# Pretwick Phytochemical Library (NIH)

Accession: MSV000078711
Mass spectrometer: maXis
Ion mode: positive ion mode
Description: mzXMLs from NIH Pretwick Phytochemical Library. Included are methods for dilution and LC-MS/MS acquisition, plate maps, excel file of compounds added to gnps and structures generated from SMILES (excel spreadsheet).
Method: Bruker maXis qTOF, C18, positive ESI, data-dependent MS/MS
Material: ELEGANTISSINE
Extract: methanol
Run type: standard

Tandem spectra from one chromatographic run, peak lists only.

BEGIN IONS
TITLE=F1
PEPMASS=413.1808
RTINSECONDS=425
140.9635 66
184.8884 100
186.8964 46
199.1555 55
217.0997 18
254.9346 57
277.0147 46
278.1587 37
283.2572 55
297.2396 58
349.1132 43
351.3107 54
373.1802 48
402.2096 77
END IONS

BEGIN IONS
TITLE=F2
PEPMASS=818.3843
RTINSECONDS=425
127.0343 3
259.7749 2
269.8568 2
371.2373 2
372.3003 3
505.0506 2
529.5060 2
534.9746 2
537.3939 100
538.3976 37
538.4688 4
539.3968 13
540.4034 6
565.3102 2
END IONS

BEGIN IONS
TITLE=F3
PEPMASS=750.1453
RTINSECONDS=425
137.0100 12
250.9274 14
252.8732 16
294.6990 12
332.1514 12
693.3483 33
694.3589 23
695.3260 18
695.3584 14
696.3776 12
709.3763 100
710.3765 48
711.3775 40
712.3792 41
END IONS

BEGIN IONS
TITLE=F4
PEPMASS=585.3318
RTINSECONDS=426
97.1030 8
117.1425 7
184.8884 8
255.1825 9
283.2538 6
301.1433 7
304.2622 100
305.2610 18
315.1383 8
357.1467 6
386.1830 6
400.9772 6
582.3492 7
583.2573 7
END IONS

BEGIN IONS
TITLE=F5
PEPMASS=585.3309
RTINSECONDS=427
108.0239 17
156.0423 15
184.8914 15
228.1461 16
267.9904 18
302.1509 25
304.2603 100
305.2630 23
306.2686 15
387.7928 20
447.9552 17
484.2832 22
542.9876 17
582.3459 15
END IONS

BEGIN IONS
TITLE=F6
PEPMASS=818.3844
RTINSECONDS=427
133.8902 3
217.0854 3
254.9541 4
300.0191 3
349.9585 3
356.0499 4
371.1689 4
515.0840 3
537.3935 100
537.4926 5
538.3929 29
539.3949 12
540.0374 3
540.3775 5
END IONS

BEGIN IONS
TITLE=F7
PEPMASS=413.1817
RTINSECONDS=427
107.0847 81
143.0009 79
188.2214 81
197.0353 100
199.8643 77
235.9465 75
253.0071 71
284.0152 69
284.9988 56
339.1711 73
366.4181 63
372.1665 58
378.4203 83
389.1658 83
END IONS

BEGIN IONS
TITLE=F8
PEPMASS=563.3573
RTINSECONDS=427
95.9592 65
111.0798 63
132.9866 78
152.9279 55
175.0402 60
185.8778 58
223.0939 65
282.2808 68
284.2568 83
414.2861 55
487.3495 58
528.3124 100
561.2678 62
561.3861 65
END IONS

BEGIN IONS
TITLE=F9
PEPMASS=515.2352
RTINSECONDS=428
105.0003 37
115.0208 43
143.0162 100
144.9327 30
145.0069 32
161.0263 43
176.9384 32
184.8912 29
205.2031 45
244.9981 33
346.8562 27
371.1685 29
450.2366 29
461.2151 29
END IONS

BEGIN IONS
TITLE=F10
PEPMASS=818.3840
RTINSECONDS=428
107.9679 9
186.8802 9
324.9260 9
341.8739 9
356.0533 9
385.1671 9
385.7884 9
511.2603 9
537.0809 9
537.3958 100
538.3978 54
539.2556 9
539.3951 10
710.7265 10
END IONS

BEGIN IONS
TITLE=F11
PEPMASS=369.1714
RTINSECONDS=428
161.1475 100
184.8966 57
215.0169 86
254.0315 9
268.2639 55
324.3128 46
END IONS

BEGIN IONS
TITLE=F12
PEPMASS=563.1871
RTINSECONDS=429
140.9589 40
158.9612 58
174.2036 47
241.0330 49
283.2541 51
308.1888 49
311.1061 51
347.8094 39
453.1679 47
544.4072 42
559.3828 39
559.9196 39
561.3650 46
561.3990 100
END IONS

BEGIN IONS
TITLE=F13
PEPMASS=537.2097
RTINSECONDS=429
123.0817 83
158.9745 74
184.8939 74
245.2038 66
274.2426 74
356.0457 69
369.2092 86
451.6862 64
465.5336 64
489.0288 62
504.3355 64
513.2603 64
523.4920 100
534.8323 62
END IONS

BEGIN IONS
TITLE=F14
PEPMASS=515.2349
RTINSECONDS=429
107.9700 46
115.0188 100
116.0145 56
118.0578 51
128.9528 46
133.0324 45
142.9698 49
143.0155 57
161.0246 45
175.9522 54
327.2224 51
367.1533 46
371.1532 48
466.2467 46
END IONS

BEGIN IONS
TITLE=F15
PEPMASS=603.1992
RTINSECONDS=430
123.9399 100
134.9492 81
226.9569 90
243.9432 100
305.2712 68
322.9128 66
325.2740 68
381.9902 86
421.0662 64
472.0923 68
513.1115 59
589.3781 59
601.3632 86
601.4169 71
END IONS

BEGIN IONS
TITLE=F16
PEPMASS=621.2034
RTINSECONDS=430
124.9301 65
133.9799 70
168.9921 68
179.0546 71
240.9619 70
242.9588 59
269.2426 64
284.8574 86
287.0956 61
311.1201 62
312.8919 61
346.7894 71
537.3715 100
619.4431 71
END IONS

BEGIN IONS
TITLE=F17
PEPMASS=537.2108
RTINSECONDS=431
166.0839 85
172.8641 100
184.8883 74
212.1290 94
236.8218 81
253.0257 79
370.2032 68
386.8372 96
406.2520 74
466.3677 77
467.2664 64
471.2397 66
477.1661 79
481.3052 87
END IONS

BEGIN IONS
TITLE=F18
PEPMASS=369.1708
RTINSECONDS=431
116.9662 79
155.8808 80
184.8942 41
214.1659 70
302.0151 14
308.2276 29
315.1495 100
316.9930 70
324.3132 70
333.9318 50
348.2592 57
352.1737 55
365.2609 29
END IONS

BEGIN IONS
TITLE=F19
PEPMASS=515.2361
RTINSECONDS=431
117.8353 34
134.0399 40
143.0150 100
158.9772 34
159.0450 39
182.8970 43
184.9023 28
201.1297 46
202.9005 25
235.0029 31
302.0462 27
331.1517 26
444.2142 31
513.4143 30
END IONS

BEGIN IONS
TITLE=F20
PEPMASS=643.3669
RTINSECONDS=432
121.0156 100
139.0099 75
282.2839 88
283.2635 84
284.2614 79
335.7455 75
340.3488 93
391.2969 73
447.3742 71
471.7126 73
498.7736 77
625.5902 82
641.3759 70
641.4426 73
END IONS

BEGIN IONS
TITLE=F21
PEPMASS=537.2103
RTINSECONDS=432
147.0126 78
155.0468 68
184.8912 72
240.3013 68
255.9623 74
281.1177 59
331.1006 69
366.7950 85
368.3824 57
369.2003 100
370.2220 62
372.4503 62
472.2351 79
532.1936 60
END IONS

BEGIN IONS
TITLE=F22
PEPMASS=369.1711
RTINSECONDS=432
106.9631 100
115.0518 80
145.9984 75
156.9484 57
178.0812 25
187.9701 59
203.1073 23
218.1392 45
282.3002 82
283.2675 36
END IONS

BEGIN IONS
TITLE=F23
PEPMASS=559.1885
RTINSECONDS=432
128.9551 52
156.9459 59
158.9695 81
184.8912 88
223.0699 100
253.8682 64
290.9088 64
303.8471 50
513.6978 76
514.3837 91
517.0684 60
517.2178 52
556.3414 62
557.3511 41
END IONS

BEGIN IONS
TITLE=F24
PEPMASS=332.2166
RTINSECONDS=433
119.0807 34
139.1382 51
193.8521 40
240.2654 100
245.1290 24
250.1589 35
307.1658 37
315.1951 34
330.2175 21
END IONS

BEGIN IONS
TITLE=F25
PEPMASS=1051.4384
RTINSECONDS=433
158.9619 6
327.6724 3
342.7279 3
349.7345 3
378.1873 3
452.0158 3
510.9944 3
517.1675 4
537.1773 3
537.3907 100
538.3968 39
539.3881 14
540.3986 5
869.3191 3
END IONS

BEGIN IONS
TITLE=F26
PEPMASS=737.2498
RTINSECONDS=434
107.8893 46
158.9644 40
189.0165 44
221.9682 45
226.9524 75
254.0710 51
306.8866 39
353.8070 54
364.1879 47
567.9918 48
628.9152 55
650.4387 40
662.3141 40
735.5163 100
END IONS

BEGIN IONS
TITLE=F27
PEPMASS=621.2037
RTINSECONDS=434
107.9678 63
128.9482 65
137.0123 76
184.8894 78
297.9434 92
339.1485 67
340.3628 87
433.6846 86
438.5100 71
533.3417 68
577.3458 100
584.4066 84
618.4377 67
619.4256 97
END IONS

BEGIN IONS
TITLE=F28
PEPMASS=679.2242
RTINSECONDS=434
118.0555 91
165.0617 77
166.0117 79
200.9543 70
327.3086 91
346.8114 100
350.9750 72
371.1452 70
371.1951 68
406.0185 100
511.2508 67
524.7629 68
677.0804 75
677.4657 72
END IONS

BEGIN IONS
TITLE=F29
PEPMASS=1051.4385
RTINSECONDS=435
135.0024 6
149.9398 4
237.2965 4
302.7866 4
304.2985 5
333.7824 4
496.8152 5
501.4080 4
537.3934 100
538.3959 36
539.3892 12
565.9120 4
699.1332 4
1004.6561 4
END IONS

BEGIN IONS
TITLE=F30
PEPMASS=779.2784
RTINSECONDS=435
156.9884 96
184.0803 84
185.8885 71
234.7495 80
261.1178 100
391.2769 76
399.2310 88
449.9707 75
495.0907 100
503.3083 86
539.4406 80
630.0545 94
680.4308 76
776.7056 73
END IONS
